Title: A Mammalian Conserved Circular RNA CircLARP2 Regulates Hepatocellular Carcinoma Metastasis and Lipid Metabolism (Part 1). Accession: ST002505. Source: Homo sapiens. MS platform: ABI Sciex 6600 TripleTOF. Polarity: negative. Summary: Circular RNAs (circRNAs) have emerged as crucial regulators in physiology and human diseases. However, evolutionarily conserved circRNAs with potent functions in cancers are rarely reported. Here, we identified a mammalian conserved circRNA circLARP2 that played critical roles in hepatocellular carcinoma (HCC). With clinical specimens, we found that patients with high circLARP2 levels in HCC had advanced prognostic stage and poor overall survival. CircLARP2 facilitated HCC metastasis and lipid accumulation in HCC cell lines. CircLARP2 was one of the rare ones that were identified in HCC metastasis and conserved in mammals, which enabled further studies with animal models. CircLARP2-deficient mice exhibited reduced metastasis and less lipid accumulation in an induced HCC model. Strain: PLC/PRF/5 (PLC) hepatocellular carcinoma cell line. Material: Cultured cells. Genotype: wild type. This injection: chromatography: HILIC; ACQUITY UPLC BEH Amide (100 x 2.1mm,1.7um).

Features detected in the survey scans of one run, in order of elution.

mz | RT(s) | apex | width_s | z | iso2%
201.030 | 269 | 1.8e3 | 5 | - | -
190.046 | 269 | 1.4e3 | 4 | - | -
272.100 | 269 | 1.2e3 | 11 | - | -
476.171 | 270 | 6.0e3 | 7 | - | -
201.125 | 270 | 4.3e3 | 3 | - | -
347.116 | 270 | 3.5e3 | 6 | - | -
448.159 | 270 | 9.2e3 | 7 | - | -
259.062 | 270 | 3.4e3 | 5 | - | -
316.080 | 270 | 2.5e3 | 6 | - | -
456.115 | 270 | 1.7e3 | 6 | - | -
292.038 | 271 | 2.2e3 | 3 | - | -
456.103 | 271 | 1.8e3 | 6 | - | -
244.104 | 271 | 1.5e3 | 5 | - | -
303.083 | 271 | 1.3e3 | 7 | - | -
410.129 | 271 | 1.0e3 | 9 | - | -
280.098 | 272 | 1.8e3 | 6 | - | -
300.105 | 272 | 1.7e3 | 5 | - | -
433.157 | 272 | 1.2e3 | 6 | - | -
303.077 | 272 | 1.0e3 | 8 | - | -
401.156 | 272 | 6.9e3 | 5 | - | -
405.112 | 272 | 4.5e3 | 9 | - | -
301.119 | 272 | 2.8e3 | 8 | - | -
566.273 | 272 | 2.6e3 | 5 | - | -
157.122 | 272 | 2.5e3 | 18 | - | -
78.958 | 272 | 2.3e3 | 8 | - | -
345.064 | 272 | 1.6e3 | 5 | - | -
125.000 | 272 | 1.4e3 | 4 | - | -
185.155 | 272 | 1.0e3 | 5 | - | -
389.137 | 273 | 4.8e3 | 7 | - | -
317.092 | 273 | 4.4e3 | 7 | - | -
201.025 | 273 | 3.3e3 | 16 | - | -
420.125 | 273 | 3.0e3 | 5 | - | -
142.053 | 273 | 1.5e3 | 7 | - | -
359.085 | 274 | 6.5e3 | 5 | 1 | 12
382.157 | 274 | 3.7e3 | 7 | - | -
171.139 | 274 | 2.6e3 | 15 | - | -
221.976 | 274 | 2.0e3 | 9 | - | -
245.037 | 274 | 1.8e3 | 7 | - | -
260.062 | 274 | 1.6e3 | 11 | - | -
377.103 | 274 | 1.1e3 | 5 | - | -
